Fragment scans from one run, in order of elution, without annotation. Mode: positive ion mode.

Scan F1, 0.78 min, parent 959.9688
337.222 ... 7
342.924 ... 14
577.883 ... 8
634.513 ... 4
723.284 ... 9
807.925 ... 7
818.048 ... 11
885.973 ... 5
891.829 ... 7
915.859 ... 5
916.945 ... 6
922.014 ... 9
944.583 ... 9
957.869 ... 9
957.985 ... 58
959.959 ... 100

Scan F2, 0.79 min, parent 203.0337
115.019 ... 13
156.104 ... 12
163.026 ... 7
181.002 ... 8
183.028 ... 12
193.953 ... 10
203.034 ... 100

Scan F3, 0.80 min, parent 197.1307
137.062 ... 5
169.127 ... 9
169.154 ... 5
174.953 ... 5
175.000 ... 2
197.130 ... 100

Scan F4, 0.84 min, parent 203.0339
100.076 ... 9
132.103 ... 11
156.103 ... 10
181.013 ... 5
183.038 ... 10
184.955 ... 10
185.024 ... 8
200.860 ... 11
200.931 ... 9
203.034 ... 100

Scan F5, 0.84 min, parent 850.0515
251.070 ... 6
277.943 ... 8
299.929 ... 8
317.926 ... 6
319.941 ... 7
348.977 ... 7
486.911 ... 12
525.046 ... 7
543.953 ... 6
563.980 ... 17
675.987 ... 26
676.972 ... 10
807.839 ... 10
808.006 ... 100
808.909 ... 8
809.009 ... 33
809.984 ... 7
850.050 ... 47

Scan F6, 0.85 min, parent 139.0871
119.008 ... 7
120.041 ... 7
121.064 ... 24
139.089 ... 100

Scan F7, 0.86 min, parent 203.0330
161.971 ... 6
163.026 ... 6
167.105 ... 5
167.149 ... 6
169.964 ... 7
187.049 ... 7
203.034 ... 100

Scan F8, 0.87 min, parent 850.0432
234.924 ... 6
244.937 ... 8
248.905 ... 5
259.941 ... 5
319.926 ... 11
359.925 ... 5
432.834 ... 6
451.940 ... 6
462.018 ... 9
643.932 ... 5
675.981 ... 20
695.985 ... 6
807.792 ... 5
808.000 ... 100
808.899 ... 6
808.997 ... 26
809.975 ... 6
850.047 ... 50

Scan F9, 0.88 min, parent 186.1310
89.038 ... 8
95.044 ... 12
127.081 ... 12
145.104 ... 14
146.109 ... 21
157.134 ... 13
159.968 ... 10
161.102 ... 11
162.856 ... 8
163.054 ... 10
163.115 ... 37
163.909 ... 9
164.129 ... 17
169.148 ... 10
181.122 ... 30
186.133 ... 100

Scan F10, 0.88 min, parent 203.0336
162.008 ... 6
185.130 ... 3
193.005 ... 5
203.033 ... 100

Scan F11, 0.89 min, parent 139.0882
121.081 ... 22
122.966 ... 6
139.087 ... 100

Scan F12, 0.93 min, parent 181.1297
91.056 ... 29
93.061 ... 29
108.043 ... 27
113.074 ... 21
120.049 ... 24
120.076 ... 22
135.086 ... 31
141.965 ... 50
153.118 ... 27
153.147 ... 88
157.032 ... 29
159.967 ... 69
163.053 ... 37
163.097 ... 48
163.131 ... 100
164.135 ... 21
177.901 ... 31
179.079 ... 24

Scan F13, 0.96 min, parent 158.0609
87.100 ... 15
98.065 ... 23
125.001 ... 13
158.059 ... 100

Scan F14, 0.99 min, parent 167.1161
84.955 ... 49
128.084 ... 29
139.126 ... 100

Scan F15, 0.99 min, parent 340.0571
142.942 ... 11
197.134 ... 11
211.022 ... 14
227.046 ... 25
317.112 ... 21
317.387 ... 7
318.317 ... 5
326.016 ... 10
340.060 ... 100

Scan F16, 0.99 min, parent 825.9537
245.895 ... 75
248.887 ... 77
263.891 ... 52
274.930 ... 69
310.916 ... 69
328.947 ... 64
337.879 ... 60
400.052 ... 55
411.949 ... 52
542.940 ... 48
543.967 ... 61
560.046 ... 45
561.927 ... 82
611.866 ... 51
637.807 ... 60
675.910 ... 48
695.914 ... 48
783.934 ... 100

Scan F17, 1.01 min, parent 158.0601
116.974 ... 13
125.014 ... 4
131.961 ... 13
152.026 ... 13
158.062 ... 100

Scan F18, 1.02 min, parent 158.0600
116.974 ... 17
124.993 ... 4
141.075 ... 18
158.061 ... 100

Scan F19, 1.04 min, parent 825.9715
167.947 ... 76
247.895 ... 66
247.939 ... 79
272.943 ... 56
274.932 ... 59
283.947 ... 66
299.948 ... 73
308.253 ... 59
316.191 ... 86
344.967 ... 59
387.003 ... 100
454.892 ... 52
459.936 ... 54
487.337 ... 52
512.742 ... 61
581.956 ... 54
629.537 ... 62
681.484 ... 56

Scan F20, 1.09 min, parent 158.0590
116.975 ... 7
117.017 ... 11
125.001 ... 13
143.996 ... 8
158.062 ... 100

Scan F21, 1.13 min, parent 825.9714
151.946 ... 14
266.887 ... 17
334.881 ... 19
337.885 ... 15
348.138 ... 21
445.924 ... 15
500.910 ... 25
543.958 ... 15
578.977 ... 10
581.856 ... 15
581.929 ... 29
601.207 ... 13
617.909 ... 11
693.932 ... 21
783.774 ... 12
789.820 ... 12
823.026 ... 14
825.980 ... 100

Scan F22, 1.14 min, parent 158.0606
81.070 ... 8
97.010 ... 11
101.047 ... 8
106.979 ... 6
124.979 ... 9
134.991 ... 7
158.062 ... 100

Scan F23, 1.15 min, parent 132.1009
86.096 ... 100
87.098 ... 22
89.052 ... 23
132.105 ... 93

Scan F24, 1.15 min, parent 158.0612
106.956 ... 19
125.006 ... 17
158.060 ... 100

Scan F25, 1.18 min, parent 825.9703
257.971 ... 12
263.911 ... 14
266.887 ... 11
337.894 ... 19
344.928 ... 10
375.910 ... 15
467.914 ... 23
469.922 ... 10
477.975 ... 17
579.944 ... 11
581.973 ... 11
583.930 ... 10
649.113 ... 11
693.974 ... 17
719.866 ... 11
789.980 ... 10
821.552 ... 11
825.972 ... 100

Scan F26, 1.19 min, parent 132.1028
86.098 ... 48
132.103 ... 100

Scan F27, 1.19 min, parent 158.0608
113.057 ... 10
130.065 ... 28
158.060 ... 100

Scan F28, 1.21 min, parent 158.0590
106.985 ... 8
124.999 ... 20
131.975 ... 5
158.060 ... 100

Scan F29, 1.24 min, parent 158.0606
142.920 ... 14
143.078 ... 4
158.062 ... 100

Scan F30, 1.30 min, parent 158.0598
125.003 ... 18
129.104 ... 5
142.063 ... 9
143.023 ... 10
152.997 ... 9
153.961 ... 5
158.062 ... 100

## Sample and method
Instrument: maXis
Run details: run type: blank
Dataset: Staphylococcus healthy skin isolates
